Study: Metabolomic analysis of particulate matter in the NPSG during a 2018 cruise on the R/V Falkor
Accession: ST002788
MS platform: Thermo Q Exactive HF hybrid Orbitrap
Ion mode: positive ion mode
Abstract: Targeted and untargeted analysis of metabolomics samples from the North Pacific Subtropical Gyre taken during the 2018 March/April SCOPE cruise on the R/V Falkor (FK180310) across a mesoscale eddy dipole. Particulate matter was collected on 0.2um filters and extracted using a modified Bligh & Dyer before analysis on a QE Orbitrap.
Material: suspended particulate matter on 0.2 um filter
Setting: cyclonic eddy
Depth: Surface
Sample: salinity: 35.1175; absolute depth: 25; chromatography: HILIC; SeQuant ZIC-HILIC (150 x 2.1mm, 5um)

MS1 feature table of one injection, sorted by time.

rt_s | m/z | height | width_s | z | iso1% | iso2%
1189 | 327.179 | 5.2e4 | 15 | - | - | -
1190 | 74.061 | 1.6e5 | 382 | - | - | -
1190 | 163.996 | 9.7e4 | 28 | - | - | -
1190 | 313.163 | 5.5e4 | 22 | - | - | -
1191 | 177.976 | 9.4e4 | 15 | - | - | -
1191 | 297.131 | 5.8e4 | 17 | - | - | -
1192 | 227.971 | 2.2e5 | 49 | - | - | -
1192 | 295.152 | 6.8e4 | 15 | - | - | -
1192 | 343.173 | 5.6e4 | 5 | - | - | -
1192 | 325.163 | 5.4e4 | 15 | - | - | -
1192 | 246.134 | 5.0e4 | 9 | - | - | -
1193 | 548.815 | 1.1e5 | 14 | - | - | -
1193 | 188.948 | 1.0e5 | 11 | - | - | -
1193 | 310.906 | 7.0e4 | 24 | - | - | -
1193 | 166.098 | 4.5e4 | 7 | - | - | -
1194 | 138.983 | 7.9e4 | 14 | - | - | -
1194 | 128.817 | 5.3e4 | 7 | - | - | -
1195 | 131.118 | 1.1e5 | 386 | - | - | -
1195 | 118.123 | 7.4e4 | 122 | - | - | -
1196 | 160.965 | 2.8e5 | 56 | - | - | -
1196 | 196.941 | 6.7e4 | 7 | - | - | -
1197 | 254.914 | 1.8e5 | 20 | - | - | -
1197 | 61.049 | 1.7e5 | 336 | - | - | -
1197 | 227.385 | 1.2e5 | 18 | - | - | -
1198 | 482.842 | 1.5e5 | 24 | - | - | -
1198 | 329.157 | 1.3e5 | 50 | - | - | -
1198 | 234.077 | 9.9e4 | 21 | - | - | -
1198 | 225.207 | 9.7e4 | 33 | - | - | -
1198 | 163.978 | 8.6e4 | 20 | - | - | -
1198 | 97.040 | 7.6e4 | 39 | - | - | -
1198 | 502.830 | 7.4e4 | 11 | - | - | -
1198 | 315.906 | 5.4e4 | 5 | - | - | -
1199 | 186.912 | 1.3e5 | 29 | - | - | -
1199 | 392.855 | 9.6e4 | 21 | - | - | -
1199 | 253.962 | 7.7e4 | 6 | - | - | -
1199 | 235.850 | 4.8e4 | 6 | - | - | -
1199 | 327.141 | 1.2e5 | 16 | - | - | -
1199 | 418.869 | 7.3e4 | 20 | - | - | -
1200 | 242.914 | 2.8e5 | 35 | - | - | -
1200 | 228.196 | 9.7e4 | 13 | - | - | -
1200 | 517.864 | 8.1e4 | 11 | - | - | -
1200 | 230.916 | 6.9e4 | 14 | - | - | -
1201 | 254.932 | 3.0e5 | 59 | - | - | -
1201 | 336.898 | 7.4e4 | 15 | - | - | -
1202 | 60.056 | 1.7e5 | 50 | - | - | -
1202 | 80.948 | 1.7e5 | 25 | - | - | -
1202 | 313.996 | 1.3e5 | 21 | - | - | -
1202 | 311.146 | 1.3e5 | 32 | - | - | -
1202 | 616.795 | 1.1e5 | 7 | - | - | -
1202 | 243.948 | 1.0e5 | 25 | - | - | -
1202 | 341.157 | 1.0e5 | 26 | - | - | -
1202 | 317.917 | 7.4e4 | 7 | - | - | -
1202 | 728.820 | 6.0e4 | 6 | - | - | -
1203 | 442.863 | 2.9e5 | 33 | - | - | -
1203 | 253.917 | 2.1e5 | 21 | - | - | -
1203 | 418.847 | 1.9e5 | 11 | - | - | -
1203 | 454.843 | 1.9e5 | 58 | - | - | -
1203 | 229.950 | 1.3e5 | 40 | - | - | -
1203 | 123.010 | 9.6e4 | 16 | - | - | -
1203 | 480.848 | 8.1e4 | 18 | - | - | -
1203 | 93.022 | 6.9e4 | 8 | - | - | -
1203 | 262.165 | 6.0e4 | 5 | - | - | -
1204 | 214.939 | 2.9e5 | 50 | - | - | -
1204 | 266.929 | 2.9e5 | 38 | - | - | -
1204 | 294.952 | 2.5e5 | 33 | - | - | -
1204 | 352.876 | 2.0e5 | 56 | - | - | -
1204 | 654.779 | 1.1e5 | 18 | - | - | -
1204 | 266.223 | 1.0e5 | 9 | - | - | -
1204 | 630.774 | 9.7e4 | 8 | - | - | -
1204 | 771.784 | 8.5e4 | 5 | - | - | -
1204 | 189.957 | 7.9e4 | 20 | - | - | -
1204 | 188.948 | 7.8e4 | 10 | - | - | -
1204 | 588.807 | 6.6e4 | 17 | - | - | -
1204 | 519.831 | 6.4e4 | 8 | - | - | -
1205 | 129.031 | 3.0e5 | 11 | - | - | -
1205 | 334.865 | 2.8e5 | 34 | - | - | -
1205 | 438.865 | 1.9e5 | 30 | - | - | -
1205 | 128.875 | 1.6e5 | 17 | - | - | -
1205 | 333.902 | 1.5e5 | 39 | - | - | -
1205 | 120.941 | 9.2e4 | 23 | - | - | -
1206 | 128.878 | 1.8e5 | 6 | - | - | -
1206 | 524.813 | 1.2e5 | 22 | - | - | -
1206 | 444.855 | 8.6e4 | 13 | - | - | -
1207 | 267.121 | 1.3e5 | 24 | - | - | -
1207 | 315.907 | 1.1e5 | 12 | - | - | -
1207 | 102.975 | 6.9e4 | 19 | - | - | -
1208 | 885.296 | 1.5e5 | 9 | - | - | -
1208 | 73.065 | 1.3e5 | 22 | - | - | -
1208 | 271.115 | 1.1e5 | 35 | - | - | -
1208 | 751.772 | 8.3e4 | 7 | - | - | -
1208 | 244.155 | 8.2e4 | 5 | - | - | -
1208 | 84.056 | 9.1e4 | 6 | - | - | -
1208 | 615.795 | 8.7e4 | 8 | - | - | -
1208 | 167.107 | 8.4e4 | 11 | - | - | -
1208 | 285.131 | 8.2e4 | 21 | - | - | -
1209 | 94.547 | 2.4e5 | 9 | - | - | -
1209 | 227.381 | 1.4e5 | 12 | - | - | -
1209 | 334.898 | 1.4e5 | 24 | - | - | -
1209 | 505.838 | 1.1e5 | 23 | - | - | -
1209 | 297.131 | 8.5e4 | 13 | - | - | -
1209 | 697.822 | 7.6e4 | 8 | - | - | -
1210 | 426.851 | 1.8e5 | 43 | - | - | -
1210 | 283.115 | 1.2e5 | 28 | - | - | -
1210 | 644.838 | 1.1e5 | 19 | - | - | -
1210 | 188.949 | 1.1e5 | 10 | - | - | -
1210 | 591.358 | 9.9e4 | 6 | - | - | -
1210 | 165.031 | 9.2e4 | 11 | - | - | -
1210 | 386.875 | 7.8e4 | 5 | - | - | -
1211 | 74.061 | 1.9e5 | 24 | - | - | -
1212 | 425.853 | 2.4e5 | 54 | - | - | -
1212 | 622.358 | 1.7e5 | 15 | - | - | -
1212 | 313.996 | 1.5e5 | 15 | - | - | -
1212 | 613.837 | 1.4e5 | 4 | - | - | -
1212 | 295.152 | 1.2e5 | 10 | - | - | -
1213 | 532.814 | 2.9e5 | 29 | - | - | -
1213 | 294.874 | 1.1e5 | 26 | - | - | -
1213 | 396.864 | 8.4e4 | 29 | - | - | -
1213 | 293.136 | 7.1e4 | 22 | - | - | -
1214 | 359.895 | 9.3e4 | 7 | - | - | -
1215 | 602.348 | 1.5e5 | 10 | - | - | -
1215 | 748.833 | 1.0e5 | 9 | - | - | -
1215 | 64.987 | 8.9e4 | 25 | - | - | -
1216 | 637.782 | 2.3e5 | 28 | - | - | -
1216 | 610.803 | 1.6e5 | 21 | - | - | -
1216 | 129.063 | 1.4e5 | 21 | - | - | -
1216 | 235.850 | 8.2e4 | 10 | - | - | -
1216 | 467.847 | 7.5e4 | 7 | - | - | -
1216 | 94.546 | 2.6e5 | 6 | - | - | -
1216 | 187.978 | 9.3e4 | 11 | - | - | -
1216 | 96.045 | 6.4e4 | 10 | - | - | -
1217 | 332.869 | 1.9e5 | 47 | - | - | -
1217 | 865.285 | 1.6e5 | 11 | - | - | -
1217 | 532.835 | 1.5e5 | 12 | - | - | -
1217 | 761.794 | 1.0e5 | 9 | - | - | -
1218 | 854.794 | 2.0e5 | 12 | - | - | -
1218 | 762.764 | 1.4e5 | 12 | - | - | -
1218 | 116.071 | 1.3e5 | 382 | - | - | -
1218 | 689.773 | 1.1e5 | 9 | - | - | -
1218 | 111.056 | 9.6e4 | 12 | - | - | -
1218 | 122.072 | 7.6e4 | 11 | - | - | -
1218 | 61.975 | 6.9e4 | 4 | - | - | -
1219 | 129.102 | 9.3e4 | 12 | - | - | -
1219 | 294.913 | 8.8e4 | 14 | - | - | -
1220 | 638.778 | 1.7e5 | 17 | - | - | -
1220 | 706.840 | 1.7e5 | 10 | - | - | -
1220 | 386.888 | 1.2e5 | 8 | - | - | -
1220 | 269.136 | 1.2e5 | 26 | - | - | -
1220 | 228.940 | 1.0e5 | 30 | - | - | -
1220 | 708.310 | 9.7e4 | 10 | - | - | -
1220 | 188.128 | 6.8e4 | 8 | - | - | -
1221 | 526.834 | 2.2e5 | 8 | - | - | -
1221 | 815.747 | 1.7e5 | 16 | - | - | -
1222 | 75.100 | 7.5e4 | 11 | - | - | -
1223 | 94.547 | 1.9e5 | 12 | - | - | -
1223 | 294.873 | 1.2e5 | 6 | - | - | -
1223 | 761.293 | 1.1e5 | 6 | - | - | -
1224 | 824.765 | 1.8e5 | 20 | - | - | -
1224 | 360.897 | 1.2e5 | 20 | - | - | -
1224 | 580.367 | 1.2e5 | 7 | - | - | -
1225 | 315.907 | 1.3e5 | 28 | - | - | -
1225 | 750.304 | 1.0e5 | 8 | - | - | -
1225 | 444.905 | 9.6e4 | 5 | - | - | -
1225 | 239.126 | 7.6e4 | 5 | - | - | -
1226 | 886.763 | 1.6e5 | 9 | - | - | -
1226 | 84.964 | 1.2e5 | 36 | - | - | -
1227 | 181.170 | 1.2e5 | 10 | - | - | -
1227 | 84.056 | 1.1e5 | 13 | - | - | -
1227 | 646.311 | 9.2e4 | 11 | - | - | -
1228 | 227.382 | 1.9e5 | 20 | - | - | -
1228 | 248.931 | 1.4e5 | 33 | - | - | -
1228 | 152.948 | 1.2e5 | 6 | - | - | -
1228 | 629.843 | 1.1e5 | 12 | - | - | -
1229 | 338.341 | 1.2e5 | 6 | - | - | -
1229 | 886.802 | 1.1e5 | 7 | - | - | -
1230 | 119.090 | 1.0e5 | 7 | - | - | -
1231 | 60.064 | 1.2e5 | 30 | - | - | -
1232 | 73.532 | 1.4e5 | 4 | - | - | -
1232 | 586.785 | 2.2e5 | 46 | - | - | -
1232 | 878.784 | 1.5e5 | 10 | - | - | -
1232 | 196.941 | 1.2e5 | 9 | - | - | -
1232 | 767.309 | 1.0e5 | 9 | - | - | -
1232 | 294.913 | 9.5e4 | 7 | - | - | -
1233 | 593.807 | 1.6e5 | 20 | - | - | -
1234 | 111.040 | 2.0e5 | 32 | - | - | -
1234 | 109.065 | 1.0e5 | 12 | - | - | -
1234 | 444.905 | 1.0e5 | 12 | - | - | -
1234 | 798.749 | 9.2e4 | 5 | - | - | -
1235 | 647.779 | 1.6e5 | 28 | - | - | -
1235 | 186.918 | 1.3e5 | 19 | - | - | -
1235 | 290.910 | 1.3e5 | 12 | - | - | -
1236 | 253.105 | 2.7e5 | 10 | - | - | -
1236 | 544.829 | 2.2e5 | 13 | - | - | -
1236 | 851.292 | 1.8e5 | 24 | - | - | -
1236 | 110.072 | 1.6e5 | 19 | - | - | -
1236 | 740.817 | 1.3e5 | 28 | - | - | -
1236 | 506.875 | 1.1e5 | 7 | - | - | -
1236 | 81.045 | 9.7e4 | 7 | - | - | -
1236 | 109.102 | 6.9e4 | 9 | - | - | -
1237 | 266.865 | 9.9e4 | 5 | - | - | -
1238 | 139.095 | 1.5e5 | 20 | - | - | -
